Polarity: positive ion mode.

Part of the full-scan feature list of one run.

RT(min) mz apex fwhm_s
17.59 635.632 3.8e1 4
17.59 304.982 1.8e1 4
17.60 723.669 1.4e1 5
17.61 607.590 3.8e1 9
17.61 627.557 2.5e1 5
17.61 547.488 2.3e1 7
17.61 217.108 1.9e1 5
17.61 129.992 3.3e1 8
17.61 702.642 2.5e1 3
17.61 710.692 1.9e1 7
17.61 147.987 1.7e1 5
17.61 748.660 1.2e1 5
17.61 773.684 9.4e0 3
17.62 566.898 4.2e1 7
17.62 811.699 2.1e1 6
17.62 748.760 1.2e1 3
17.63 590.573 3.9e1 4
17.63 704.720 2.5e1 5
17.63 802.778 2.3e1 5
17.63 673.905 2.0e1 5
17.63 537.907 1.9e1 7
17.64 662.651 4.9e1 3
17.64 589.545 2.8e1 4
17.64 567.567 2.2e1 5
17.64 663.456 9.1e0 3
17.65 632.613 4.2e1 5
17.65 634.894 4.1e1 4
17.65 616.568 3.9e1 4
17.65 658.627 3.5e1 5
17.65 603.568 3.1e1 5
17.65 588.542 3.0e1 5
17.65 670.617 2.4e1 10
17.65 546.505 2.1e1 8
17.65 539.537 1.8e1 6
17.66 770.858 2.8e1 5
17.66 577.554 2.5e1 5
17.66 102.092 1.4e1 5
17.67 498.913 4.3e1 9
17.67 638.659 3.2e1 3
17.67 273.174 3.1e1 4
17.67 702.879 2.9e1 5
17.67 521.479 1.8e1 2
17.67 666.829 1.5e1 8
17.67 406.338 1.4e1 4
17.67 469.931 3.4e1 5
17.67 591.571 3.2e1 4
17.67 657.618 3.0e1 8
17.67 575.528 2.5e1 4
17.67 560.517 2.0e1 4
17.67 834.747 1.2e1 7
17.68 582.604 4.4e1 11
17.68 643.600 2.8e1 6
17.69 617.577 3.6e1 6
17.69 671.624 2.7e1 3
17.70 605.575 4.1e1 3
17.70 548.510 3.4e1 5
17.70 696.651 3.4e1 6
17.70 498.515 2.1e1 7
17.70 675.660 2.0e1 4
17.70 535.506 2.0e1 5
17.70 715.677 1.8e1 4
17.70 517.463 9.1e0 4
17.71 610.620 4.7e1 6
17.71 582.597 4.1e1 5
17.71 576.548 3.7e1 11
17.71 607.609 3.4e1 4
17.71 663.662 2.9e1 7
17.71 570.569 2.3e1 6
17.72 548.521 2.9e1 10
17.72 700.692 2.7e1 6
17.72 537.529 2.0e1 7
17.72 484.495 1.1e1 6
17.72 604.576 4.2e1 4
17.72 552.554 3.8e1 7
17.72 413.277 2.7e1 7
17.72 520.498 2.2e1 4
17.72 215.127 2.1e1 3
17.72 681.626 1.8e1 6
17.72 480.450 9.7e0 5
17.73 648.639 4.9e1 9
17.73 580.580 4.9e1 4
17.73 550.540 4.8e1 5
17.73 630.608 3.6e1 3
17.73 647.632 3.2e1 5
17.73 597.621 2.3e1 7
17.73 519.475 2.0e1 4
17.73 572.514 1.6e1 4
17.73 339.366 1.3e1 5
17.74 540.548 3.2e1 4
17.74 495.867 8.1e0 4
17.75 596.602 4.9e1 5
17.75 538.530 4.3e1 7
17.75 602.549 3.1e1 5
17.75 577.560 3.1e1 3
17.75 637.645 2.4e1 4
17.75 217.107 2.0e1 3
17.75 393.309 1.3e1 3
17.75 149.939 9.1e0 5
17.76 596.613 4.6e1 4
17.76 609.608 4.4e1 3
17.76 579.570 4.4e1 6
17.76 564.556 3.9e1 3
17.76 563.533 3.9e1 6
17.76 589.557 3.5e1 10
17.77 554.574 4.3e1 12
17.77 595.592 3.8e1 4
17.77 562.540 3.5e1 6
17.77 560.514 2.6e1 5
17.77 599.528 2.2e1 6
17.77 129.991 2.2e1 4
17.77 147.991 1.0e1 7
17.78 576.557 3.6e1 5
17.78 658.631 3.6e1 3
17.78 664.665 3.5e1 4
17.78 549.515 3.1e1 3
17.78 569.579 3.0e1 5
17.78 522.501 3.0e1 12
17.78 551.540 2.8e1 5
17.78 510.508 2.0e1 3
17.78 157.088 1.4e1 3
17.78 657.603 3.1e1 7
17.78 508.482 1.7e1 8
17.79 649.630 2.9e1 3
17.81 566.730 3.5e1 4
17.82 104.508 4.2e1 2
17.82 103.509 4.1e1 2
17.83 375.798 4.6e1 4
17.83 399.826 2.5e1 4
17.83 463.822 2.2e1 3
17.83 246.874 3.0e1 2
17.84 354.832 3.1e1 3
17.84 109.973 2.1e1 3
17.85 358.820 4.4e1 7
17.85 359.809 1.7e1 4
17.86 253.908 4.6e1 4
17.86 163.996 2.4e1 8
17.86 443.755 1.2e1 3
17.87 487.741 1.8e1 3
17.87 374.793 1.7e1 3
17.88 212.886 2.4e1 3
17.88 139.929 2.3e1 3
17.88 571.680 9.1e0 6
17.89 148.937 1.4e1 5
17.89 139.471 1.3e1 4
17.89 346.810 1.2e1 3
17.89 201.981 2.4e1 4
17.89 112.518 1.2e1 4
17.90 294.869 2.4e1 8
17.90 321.890 1.2e1 7
17.90 320.883 7.1e0 4
17.91 130.017 1.4e1 6
17.91 409.799 1.1e1 3
17.91 103.508 7.1e0 3
17.92 126.967 2.8e1 9
17.92 153.013 1.2e1 2
17.92 450.779 7.1e0 6
17.93 146.982 1.6e1 6
17.93 208.420 1.0e1 5
17.93 102.030 7.2e0 5
17.94 494.800 3.7e1 3
17.94 163.991 2.3e1 4
17.94 151.952 1.9e1 5
17.94 152.988 1.1e1 4
17.94 109.025 2.1e1 7
17.95 512.830 4.1e1 5
17.95 262.871 3.1e1 6
17.95 406.793 2.5e1 3
17.95 117.938 2.2e1 7
17.95 109.021 1.7e1 9
17.96 145.935 4.0e1 7
17.96 143.966 3.3e1 6
17.96 127.457 1.7e1 4
17.97 262.863 3.6e1 8
17.97 136.465 2.0e1 8
17.97 148.475 1.7e1 10
17.97 180.995 1.3e1 5
17.97 206.431 9.1e0 5
17.98 299.914 3.9e1 5
17.98 300.896 2.1e1 5
17.98 410.786 1.5e1 5
17.98 274.857 1.3e1 3
17.98 185.983 9.0e0 3
17.99 105.966 9.1e0 3
17.99 306.900 7.1e0 4
18.00 110.522 3.3e1 16
18.00 508.727 7.8e0 5
18.00 104.511 6.1e0 5
18.00 100.509 1.6e1 3
18.00 281.870 5.1e0 4
18.01 260.879 3.2e1 4
18.01 330.793 1.0e1 3
18.02 259.895 4.9e1 5
18.02 241.889 4.8e1 3
18.02 494.825 2.4e1 4
18.02 155.994 2.4e1 7
18.02 291.876 1.8e1 6
18.03 140.958 2.3e1 6
18.03 238.377 1.4e1 3
18.03 127.968 1.2e1 5
18.03 127.461 9.2e0 6
